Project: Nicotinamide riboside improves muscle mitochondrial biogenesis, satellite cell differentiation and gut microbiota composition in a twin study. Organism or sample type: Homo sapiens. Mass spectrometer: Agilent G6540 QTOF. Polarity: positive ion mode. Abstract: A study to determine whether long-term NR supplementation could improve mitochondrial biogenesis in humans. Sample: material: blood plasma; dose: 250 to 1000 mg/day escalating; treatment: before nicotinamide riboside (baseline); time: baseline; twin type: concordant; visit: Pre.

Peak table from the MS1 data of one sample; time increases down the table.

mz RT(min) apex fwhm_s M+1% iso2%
391.342 4.52 5.2e2 17 - -
702.535 4.52 4.8e2 17 - -
358.092 4.52 4.4e2 4 - -
484.403 4.52 3.6e2 10 - -
244.190 4.53 9.6e2 10 - -
171.150 4.53 6.2e2 9 - -
251.153 4.53 5.9e2 4 - -
262.253 4.53 4.7e2 15 - -
196.145 4.53 4.0e2 10 - -
337.143 4.54 1.3e3 4 - -
408.181 4.54 6.2e2 9 - -
469.438 4.54 5.6e2 5 - -
347.315 4.54 5.5e2 12 - -
378.321 4.54 5.4e2 8 - -
176.067 4.54 5.1e2 4 - -
69.070 4.54 4.7e2 3 - -
538.538 4.54 4.6e2 5 - -
495.238 4.54 3.7e2 2 - -
794.550 4.55 9.1e2 4 - -
394.164 4.55 7.1e2 12 - -
453.395 4.55 5.7e2 8 - -
312.160 4.55 4.7e2 8 - -
213.196 4.55 4.4e2 18 - -
381.340 4.55 4.1e2 15 - -
359.292 4.55 3.9e2 4 - -
227.176 4.56 9.4e2 10 - -
59.060 4.56 9.3e2 6 - -
180.049 4.56 4.7e2 13 - -
282.279 4.56 4.7e2 9 - -
196.126 4.56 4.2e2 12 - -
210.161 4.57 9.2e2 9 - -
336.318 4.57 7.0e2 6 - -
170.129 4.57 4.3e2 12 - -
198.159 4.58 4.8e2 9 - -
334.306 4.58 4.1e2 6 - -
136.112 4.59 5.7e2 13 - -
322.287 4.59 4.6e2 6 - -
196.130 4.59 4.4e2 5 - -
104.071 4.59 4.2e2 9 - -
111.092 4.59 4.1e2 6 - -
141.067 4.59 3.7e2 5 - -
111.055 4.60 5.1e2 6 - -
155.118 4.60 4.6e2 7 - -
285.296 4.60 4.0e2 13 - -
153.101 4.60 4.0e2 7 - -
162.125 4.60 3.9e2 13 - -
227.172 4.61 8.5e2 6 - -
288.230 4.61 4.5e2 6 - -
300.203 4.61 4.1e2 5 - -
222.112 4.62 1.0e3 4 - -
130.050 4.62 7.4e2 4 - -
213.140 4.62 4.1e2 5 - -
289.293 4.62 3.7e2 6 - -
391.284 4.63 1.4e3 13 - -
168.123 4.63 1.2e3 12 - -
193.143 4.63 6.9e2 13 - -
316.320 4.63 6.2e2 12 - -
283.171 4.63 5.1e2 5 - -
708.500 4.63 5.0e2 4 - -
541.450 4.63 4.9e2 15 - -
333.300 4.63 4.8e2 12 - -
131.162 4.63 4.4e2 6 - -
229.200 4.63 4.1e2 4 - -
158.068 4.64 1.2e3 12 - -
145.098 4.64 7.1e2 6 - -
197.128 4.64 5.6e2 4 - -
628.497 4.64 4.7e2 7 - -
165.112 4.64 4.6e2 7 - -
358.094 4.64 3.9e2 5 - -
312.323 4.64 3.9e2 4 - -
382.379 4.65 1.4e3 7 - -
237.169 4.65 6.9e2 4 - -
435.322 4.65 5.6e2 5 - -
272.233 4.65 5.5e2 9 - -
124.039 4.65 3.8e2 6 - -
241.155 4.66 7.7e2 13 - -
707.489 4.66 6.6e2 9 - -
174.124 4.66 5.5e2 10 - -
80.948 4.67 9.7e2 5 - -
527.429 4.67 6.1e2 6 - -
158.153 4.67 4.3e2 9 - -
413.267 4.68 7.9e2 4 - -
360.323 4.68 5.4e2 4 - -
399.307 4.71 1.3e3 8 - -
444.333 4.71 5.9e2 3 - -
457.348 4.71 5.7e2 7 - -
531.384 4.71 5.1e2 8 - -
473.342 4.71 5.0e2 7 - -
65.605 4.71 4.9e2 5 - -
1043.301 4.71 4.9e2 6 186 -
1587.196 4.71 4.9e2 8 - -
261.131 4.71 4.8e2 10 - -
1248.753 4.71 4.5e2 6 - -
77.070 4.71 4.2e2 6 - -
304.101 4.72 1.0e3 4 - -
1043.792 4.72 8.8e2 5 - -
1179.274 4.72 6.0e2 8 - -
941.317 4.72 4.4e2 7 - -
160.969 4.72 4.3e2 3 - -
1451.720 4.73 1.0e3 9 - -
413.322 4.73 8.5e2 9 - -
804.839 4.73 8.4e2 7 - -
1213.259 4.73 6.5e2 8 - -
251.137 4.73 5.2e2 5 - -
1349.243 4.74 6.1e2 7 - -
1281.245 4.74 5.9e2 7 - -
1315.243 4.74 5.8e2 5 - -
873.332 4.74 5.5e2 7 - -
575.411 4.74 4.7e2 5 - -
341.264 4.74 3.9e2 4 - -
443.331 4.75 1.2e3 5 - -
1587.696 4.75 8.7e2 7 - -
487.357 4.75 8.6e2 6 - -
159.967 4.75 8.1e2 5 - -
54.922 4.75 4.7e2 8 - -
1009.307 4.75 4.7e2 8 - -
1180.774 4.75 4.3e2 7 - -
89.289 4.75 4.0e2 4 - -
907.323 4.75 3.9e2 7 - -
976.814 4.75 3.6e2 10 - -
140.069 4.77 1.5e3 15 - -
1416.725 4.77 9.7e2 8 - -
1519.211 4.77 6.8e2 8 - -
429.318 4.77 6.2e2 11 - -
1247.260 4.77 5.8e2 8 175 -
736.855 4.77 5.5e2 7 - -
1553.207 4.77 5.1e2 7 - -
1008.800 4.78 1.4e3 8 - -
1484.714 4.78 1.3e3 7 - -
940.814 4.78 1.3e3 6 - -
65.019 4.78 1.2e3 6 - -
355.281 4.78 9.0e2 7 - -
385.290 4.78 6.6e2 6 - -
1417.225 4.78 6.1e2 6 - -
975.309 4.78 5.1e2 8 - -
1451.224 4.78 4.6e2 6 - -
1349.742 4.78 4.0e2 9 - -
55.076 4.78 4.0e2 5 - -
1144.777 4.79 1.5e3 7 - -
1076.793 4.79 1.4e3 8 22 -
1212.763 4.79 1.2e3 8 36 -
1552.707 4.79 9.8e2 4 - -
872.836 4.79 6.7e2 5 - -
1553.687 4.79 5.0e2 4 - -
908.825 4.79 5.0e2 9 - -
1281.259 4.79 5.0e2 8 - -
217.105 4.80 1.5e3 7 - -
1179.773 4.80 8.3e2 9 - -
1111.285 4.80 5.5e2 7 202 -
431.918 4.80 4.8e2 9 - -
1077.285 4.80 4.5e2 7 66 -
1315.258 4.80 3.9e2 2 235 -
273.169 4.80 3.6e2 9 - -
1437.716 4.80 3.6e2 4 - -
360.323 4.81 8.8e2 14 38 -
703.867 4.81 7.3e2 6 56 -
1383.242 4.81 6.6e2 8 128 -
259.151 4.81 6.0e2 10 - -
1016.800 4.81 5.8e2 7 - -
156.114 4.81 4.9e2 4 - -
1173.750 4.81 4.2e2 4 - -
1452.719 4.81 3.7e2 7 - -
369.297 4.82 7.0e2 10 - -
450.318 4.82 6.6e2 12 - -
559.516 4.82 5.8e2 18 - -
341.268 4.82 5.4e2 7 - -
948.814 4.82 5.3e2 6 - -
453.399 4.82 4.7e2 5 - -
265.116 4.82 3.9e2 13 - -
1508.687 4.82 3.9e2 4 - -
1440.697 4.82 3.7e2 6 - -
1377.713 4.82 3.6e2 4 - -
125.032 4.83 8.3e2 4 - -
964.786 4.83 7.4e2 7 - -
227.175 4.83 5.5e2 5 - -
1356.740 4.83 4.8e2 4 - -
215.128 4.83 4.2e2 4 - -
1100.761 4.84 8.0e2 4 - -
225.132 4.84 6.4e2 8 - -
1032.772 4.84 6.4e2 5 - -
1152.779 4.84 5.2e2 6 - -
880.827 4.84 5.1e2 6 - -
1288.753 4.84 4.4e2 7 - -
537.531 4.84 4.0e2 8 - -
608.876 4.85 1.5e3 9 - -
760.822 4.85 9.1e2 10 - -
624.848 4.85 6.7e2 13 - -
168.124 4.85 6.3e2 2 - -
1168.749 4.85 6.2e2 6 - -
744.852 4.85 5.9e2 4 - -
311.256 4.85 5.5e2 12 - -
1084.789 4.85 5.0e2 4 - -
676.864 4.85 4.8e2 10 - -
425.365 4.85 4.0e2 9 - -
376.319 4.85 3.9e2 5 - -
311.314 4.85 3.7e2 6 - -
828.812 4.86 8.0e2 5 - -
1372.703 4.86 5.4e2 4 - -
157.133 4.86 5.1e2 10 - -
694.832 4.86 4.2e2 4 - -
966.781 4.86 4.0e2 7 - -
496.421 4.87 1.3e3 40 47 -
132.102 4.87 1.2e3 21 - -
540.888 4.87 7.8e2 10 - -
123.055 4.87 5.0e2 7 - -
351.331 4.87 3.8e2 8 - -
465.969 4.88 9.9e2 3 - -
669.933 4.88 8.1e2 3 - -
227.172 4.88 7.0e2 11 - -
409.373 4.88 6.0e2 10 - -
210.160 4.88 5.8e2 21 - -
265.189 4.88 4.5e2 6 - -
469.394 4.88 4.1e2 12 - -
541.455 4.88 3.6e2 4 - -
133.031 4.89 1.5e3 2 - -
329.997 4.89 1.5e3 3 - -
194.023 4.89 1.3e3 2 - -
533.959 4.89 1.0e3 3 - -
805.907 4.89 1.0e3 2 - -
601.946 4.89 8.1e2 2 - -
262.010 4.89 7.4e2 2 - -
397.984 4.89 6.4e2 3 - -
355.279 4.89 5.5e2 5 - -
941.885 4.89 5.2e2 2 - -
873.894 4.89 4.3e2 2 - -
378.329 4.89 4.2e2 9 - -
457.346 4.89 3.7e2 4 - -
584.473 4.90 7.1e2 43 - -
237.234 4.90 4.5e2 29 - -
408.368 4.91 1.5e3 111 - -
488.873 4.91 1.0e3 11 - -
144.103 4.91 1.0e3 3 - -
382.378 4.91 8.3e2 8 - -
226.160 4.91 8.1e2 21 - -
395.355 4.91 6.9e2 24 - -
322.286 4.91 6.7e2 12 - -
193.144 4.91 6.1e2 7 - -
587.548 4.91 4.1e2 17 - -
216.923 4.92 1.6e3 11 - -
352.898 4.92 1.1e3 12 - -
896.796 4.92 7.6e2 10 - -
558.856 4.92 6.6e2 7 - -
377.326 4.92 6.1e2 15 - -
422.882 4.92 5.2e2 9 - -
391.342 4.92 3.6e2 14 - -
420.884 4.93 1.5e3 10 - -
380.337 4.93 1.1e3 38 - -
556.860 4.93 1.1e3 11 - -
644.494 4.93 5.2e2 11 53 -
223.154 4.93 4.8e2 7 - -
259.152 4.93 4.4e2 4 - -
262.254 4.93 4.4e2 6 - -
139.049 4.93 4.3e2 15 - -
213.197 4.93 4.1e2 8 - -
692.835 4.94 9.0e2 12 - -
295.212 4.94 4.8e2 19 - -
235.129 4.94 4.5e2 7 - -
144.063 4.94 3.6e2 9 - -
284.910 4.95 6.9e2 7 - -
266.224 4.95 5.9e2 11 - -
685.435 4.95 5.6e2 15 60 -
162.125 4.95 4.7e2 9 - -
540.447 4.96 1.1e3 18 - -
708.497 4.96 4.1e2 7 - -
283.175 4.96 3.7e2 3 - -
830.806 4.96 3.7e2 11 - -
284.295 4.97 1.0e3 20 - -
212.144 4.97 1.0e3 15 - -
218.920 4.97 6.7e2 12 - -
490.866 4.97 5.3e2 7 - -
316.321 4.97 4.6e2 26 - -
199.128 4.98 6.3e2 5 - -
682.804 4.98 4.5e2 7 - -
354.896 4.98 4.5e2 7 - -
425.368 4.98 4.3e2 19 - -
111.056 4.98 3.8e2 6 - -
707.492 4.99 8.2e2 6 - -
129.102 4.99 7.3e2 20 - -
435.322 4.99 5.8e2 14 - -
414.270 4.99 5.3e2 9 - -
212.147 5.00 8.9e2 42 - -
308.294 5.00 8.0e2 19 - -
136.112 5.00 5.1e2 23 - -
289.292 5.00 4.1e2 23 - -
628.499 5.01 4.4e2 25 - -
468.390 5.02 1.4e3 64 - -
556.442 5.02 1.2e3 20 - -
360.926 5.02 6.0e2 4 - -
157.135 5.02 4.3e2 6 - -
672.523 5.02 3.7e2 13 - -
270.958 5.03 1.2e3 4 - -
538.984 5.03 5.9e2 4 - -
336.311 5.03 4.8e2 10 - -
326.992 5.04 7.5e2 4 - -
234.982 5.04 7.1e2 4 - -
470.996 5.04 6.9e2 2 - -
122.054 5.04 5.9e2 40 - -
272.956 5.04 4.8e2 4 - -
115.086 5.04 4.4e2 9 - -
178.087 5.05 1.8e3 3 - -
923.013 5.05 5.3e2 21 - -
111.092 5.05 4.9e2 11 - -
348.974 5.06 1.4e3 4 - -
382.380 5.06 1.0e3 15 - -
158.067 5.06 7.3e2 11 - -
114.055 5.06 5.2e2 12 - -
180.050 5.08 1.6e3 4 - -
125.033 5.08 5.9e2 5 - -
242.222 5.08 5.7e2 5 - -
702.537 5.08 4.6e2 19 - -
199.179 5.08 3.9e2 7 - -
241.155 5.09 1.9e3 20 - -
614.484 5.09 1.0e3 27 - -
600.468 5.09 7.0e2 43 - -
453.397 5.09 5.1e2 11 - -
90.935 5.09 3.7e2 9 - -
644.496 5.09 3.6e2 7 - -
82.945 5.10 6.4e2 13 - -
195.186 5.10 5.3e2 7 - -
281.196 5.10 4.3e2 10 - -
226.188 5.10 3.5e2 7 - -
391.284 5.11 9.7e2 14 - -
208.134 5.11 6.8e2 13 - -
215.137 5.11 4.9e2 9 - -
55.054 5.12 7.8e2 2 - -
60.080 5.13 1.7e3 3 - -
430.162 5.13 1.6e3 4 - -
103.038 5.13 8.3e2 4 - -
378.324 5.13 6.7e2 3 - -
217.992 5.13 5.8e2 3 - -
384.345 5.13 5.2e2 9 - -
333.300 5.13 4.6e2 14 - -
599.234 5.13 4.4e2 2 - -
128.082 5.13 4.3e2 11 - -
565.565 5.13 4.2e2 4 - -
154.027 5.14 1.3e3 3 - -
296.009 5.14 1.2e3 4 - -
89.060 5.14 5.9e2 6 - -
212.175 5.14 3.6e2 14 - -
174.124 5.15 7.8e2 4 - -
172.109 5.15 4.4e2 10 - -
409.370 5.15 4.0e2 12 - -
160.107 5.16 1.4e3 3 - -
663.452 5.16 9.8e2 7 - -
114.056 5.16 7.9e2 7 - -
424.363 5.17 1.7e3 44 - -
557.445 5.17 5.1e2 16 - -
242.158 5.17 3.6e2 5 - -
119.016 5.18 7.8e2 2 - -
363.312 5.18 5.9e2 12 - -
284.910 5.18 5.7e2 8 - -
272.233 5.18 5.4e2 11 - -
707.489 5.19 5.9e2 5 58 -
469.389 5.19 4.9e2 7 - -
218.919 5.19 4.0e2 7 - -
125.107 5.20 1.6e3 7 - -
452.394 5.20 1.5e3 106 - -
173.079 5.20 1.3e3 18 - -
109.076 5.20 5.9e2 14 - -
59.060 5.20 5.4e2 9 - -
615.488 5.20 5.1e2 35 - -
383.390 5.20 4.2e2 2 - -
266.224 5.21 5.6e2 4 - -
134.966 5.21 5.1e2 17 - -
215.139 5.22 7.3e2 16 - -
336.315 5.22 4.8e2 7 - -
262.252 5.22 4.6e2 5 - -
209.136 5.23 6.2e2 4 - -
157.134 5.23 4.1e2 21 - -
309.227 5.24 3.7e2 23 - -
245.161 5.25 6.7e2 3 - -
336.309 5.26 8.0e2 7 - -
685.432 5.26 7.6e2 4 - -
295.211 5.26 6.9e2 19 - -
196.126 5.26 6.3e2 28 - -
450.320 5.26 6.2e2 9 - -
440.383 5.26 4.0e2 5 - -
360.126 5.26 3.6e2 3 - -
90.935 5.27 4.1e2 3 - -
210.159 5.28 4.3e2 7 - -
146.116 5.28 3.6e2 5 - -
407.336 5.29 5.1e2 18 - -
212.175 5.29 4.3e2 6 - -
212.144 5.30 8.8e2 4 - -
281.196 5.30 5.2e2 9 - -
513.423 5.30 5.1e2 7 - -
375.099 5.30 4.9e2 4 - -
359.125 5.32 1.7e3 20 - -
222.113 5.32 9.5e2 22 - -
237.172 5.32 5.4e2 4 - -
138.056 5.32 5.2e2 15 - -
528.201 5.32 4.5e2 8 - -
416.147 5.33 1.8e3 4 30 -
123.045 5.33 1.8e3 3 - -
385.126 5.33 1.4e3 2 - -
406.329 5.33 1.2e3 21 - -
147.045 5.33 8.1e2 2 - -
386.126 5.33 6.5e2 6 - -
469.394 5.33 6.4e2 5 - -
415.057 5.33 5.8e2 2 - -
